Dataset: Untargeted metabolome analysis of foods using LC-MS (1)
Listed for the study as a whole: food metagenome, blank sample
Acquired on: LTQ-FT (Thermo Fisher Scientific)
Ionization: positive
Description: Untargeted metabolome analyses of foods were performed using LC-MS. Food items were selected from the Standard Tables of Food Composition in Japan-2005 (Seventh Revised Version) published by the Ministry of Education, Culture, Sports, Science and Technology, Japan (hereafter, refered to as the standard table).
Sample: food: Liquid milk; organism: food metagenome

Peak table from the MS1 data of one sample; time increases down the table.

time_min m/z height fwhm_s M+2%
51.04 1401.662 3.4e4 14 -
51.04 951.079 3.1e4 14 -
51.10 992.389 3.6e4 12 -
51.27 1376.059 2.8e4 14 -
51.30 1376.660 3.1e4 14 -
51.30 1376.862 2.7e4 14 -
51.30 1376.259 2.6e4 14 -
51.33 1376.461 3.5e4 16 -
51.46 384.215 6.8e4 15 -
51.69 950.913 2.7e4 19 -
51.76 1128.157 3.2e4 15 -
51.90 1285.244 2.7e4 39 -
51.98 690.509 2.6e4 13 -
52.55 850.992 3.2e4 15 -
53.05 1358.386 5.0e4 15 -
53.05 1358.135 3.3e4 15 -
53.18 986.366 2.8e4 34 -
53.29 986.282 3.4e4 64 -
53.40 713.131 3.1e4 18 -
53.47 937.875 9.3e4 13 -
53.47 1397.797 7.8e4 13 -
53.47 699.902 7.3e4 16 -
53.47 699.651 7.1e4 18 -
53.47 699.400 4.8e4 20 -
53.47 713.382 2.9e4 16 -
54.32 986.365 3.0e4 53 -
54.66 970.540 1.4e5 15 -
59.70 412.246 3.9e4 18 -
60.96 466.316 4.2e4 15 -
68.44 583.255 3.1e4 18 6
72.17 404.206 3.1e5 25 2
72.17 387.180 2.1e5 20 2
72.17 811.309 8.3e4 19 10
72.26 418.222 8.0e4 34 3
72.26 500.239 2.9e4 36 -
72.93 613.778 2.8e4 21 -
72.99 613.770 3.9e4 13 -
72.99 552.398 2.6e4 13 -
73.02 1124.107 4.1e4 28 -
73.05 843.093 6.1e4 28 -
73.05 675.746 3.5e4 28 -
73.05 563.831 2.9e4 28 -
73.05 424.942 2.9e4 18 -
73.08 776.717 9.7e4 21 -
73.11 962.241 4.6e4 28 -
73.11 552.420 4.3e4 14 -
73.11 789.160 4.2e4 14 -
73.11 846.065 2.6e4 28 -
73.14 650.176 1.2e5 21 -
73.14 505.153 7.9e4 21 -
73.14 613.790 6.3e4 9 -
73.14 964.820 5.3e4 28 -
73.14 562.949 4.9e4 28 -
73.14 552.413 4.3e4 10 -
73.14 519.209 4.1e4 28 -
73.14 967.412 4.0e4 28 -
73.14 561.194 3.8e4 28 -
73.14 747.087 3.8e4 30 -
73.14 1120.609 3.8e4 28 -
73.14 524.137 3.5e4 16 -
73.14 424.937 3.5e4 10 -
73.14 959.676 3.4e4 30 -
73.14 394.585 3.4e4 10 -
73.14 516.973 3.2e4 30 -
73.14 1127.628 3.2e4 28 -
73.14 1122.355 3.1e4 24 -
73.14 920.677 2.7e4 16 -
73.17 776.216 8.7e4 19 -
73.17 613.797 6.2e4 16 -
73.17 614.736 5.0e4 28 -
73.17 612.644 4.8e4 28 -
73.17 562.070 4.6e4 30 -
73.17 517.716 4.4e4 30 -
73.17 750.200 4.3e4 30 -
73.17 677.017 3.9e4 28 -
73.17 560.321 3.4e4 30 -
73.17 610.566 3.0e4 28 -
73.17 673.219 2.8e4 26 -
73.17 847.060 2.6e4 28 -
73.19 748.640 3.6e4 30 -
73.22 552.432 3.4e4 14 -
73.22 394.597 2.8e4 8 -
73.25 613.812 4.8e4 14 -
73.25 613.821 3.7e4 12 -
73.25 789.190 2.8e4 14 -
73.28 690.536 4.8e4 21 -
73.40 690.522 2.9e4 9 -
75.69 535.838 3.1e4 9 -
75.88 253.086 3.2e4 48 -
79.15 478.292 5.2e4 22 -
79.96 468.308 1.2e5 34 -
80.66 478.292 2.5e5 23 -
80.72 535.838 2.9e4 10 -
82.30 478.292 2.8e4 23 -
85.57 454.292 1.5e5 27 2
86.14 480.308 9.0e4 27 2
88.21 959.610 7.5e4 25 13
88.64 520.339 7.5e4 52 -
89.35 848.516 3.8e4 40 -
89.65 804.488 5.0e4 37 12
89.97 760.463 5.8e4 36 11
90.35 716.436 4.7e4 38 -
90.64 672.410 3.6e4 40 7
90.95 628.384 2.7e4 36 6
92.64 898.610 3.0e4 38 -
92.84 854.583 4.8e4 37 13
93.23 810.557 6.0e4 39 -
93.48 766.530 6.6e4 37 -
93.77 722.504 7.7e4 39 -
94.20 678.479 6.7e4 35 -
94.53 634.452 5.5e4 37 -
94.82 590.426 3.8e4 39 -
95.53 303.253 6.6e4 21 1
95.53 597.527 4.2e4 25 7
96.73 952.579 4.3e4 37 -
97.00 597.527 3.0e4 25 8
97.03 908.552 6.0e4 36 15
97.10 327.271 5.3e4 110 -
97.27 864.526 6.7e4 35 -
97.58 820.499 5.4e4 36 13
97.70 573.296 5.3e4 19 5
97.73 520.269 8.9e4 19 4
97.73 506.254 5.5e4 19 4
97.73 489.227 4.2e4 19 5
97.73 559.281 2.9e4 19 7
97.83 776.473 5.2e4 35 -
98.09 732.447 3.6e4 32 11
100.14 639.539 3.3e4 16 7
100.30 695.500 4.7e4 53 6
100.33 663.454 1.3e5 61 9
100.33 680.481 6.1e4 53 10
100.33 734.511 3.5e4 63 -
100.37 747.523 1.0e5 65 9
100.43 694.496 1.2e5 53 -
100.46 733.507 7.6e4 63 -
100.78 639.539 6.9e4 13 7
101.04 654.332 1.0e5 11 6
101.04 637.306 7.3e4 11 6
101.18 592.549 4.0e4 17 -
101.22 280.263 1.5e5 15 -
101.41 665.554 2.9e4 13 11
102.07 625.558 2.4e5 14 5
102.07 937.845 1.5e5 14 18
102.07 331.284 2.9e4 14 -
102.10 639.539 3.2e4 16 -
102.21 639.557 3.0e4 142 -
102.34 666.604 5.4e4 20 10
102.38 643.588 4.4e4 22 9
102.58 651.575 1.0e5 14 -
102.58 963.862 7.4e4 14 24
102.71 610.185 9.9e4 66 22
102.71 563.266 5.0e4 16 6
102.87 937.846 5.4e4 14 16
102.87 625.559 5.2e4 14 9
103.01 624.201 4.3e4 60 27
104.06 667.569 1.6e5 14 7
104.86 666.604 4.0e4 19 8
104.86 653.573 2.6e4 19 10
104.89 643.588 3.0e4 19 9
104.95 594.564 1.9e5 9 4
105.08 325.937 6.7e4 5 -
105.08 327.932 2.8e4 5 -
105.11 535.838 1.0e5 7 -
105.11 494.811 4.3e4 15 -
105.11 227.982 2.6e4 8 -
105.13 227.983 6.9e4 6 -
105.13 370.835 2.9e4 8 -
105.13 303.883 2.8e4 12 -
105.16 843.093 2.7e4 15 -
105.19 613.798 3.2e4 12 -
105.19 690.520 3.0e4 17 -
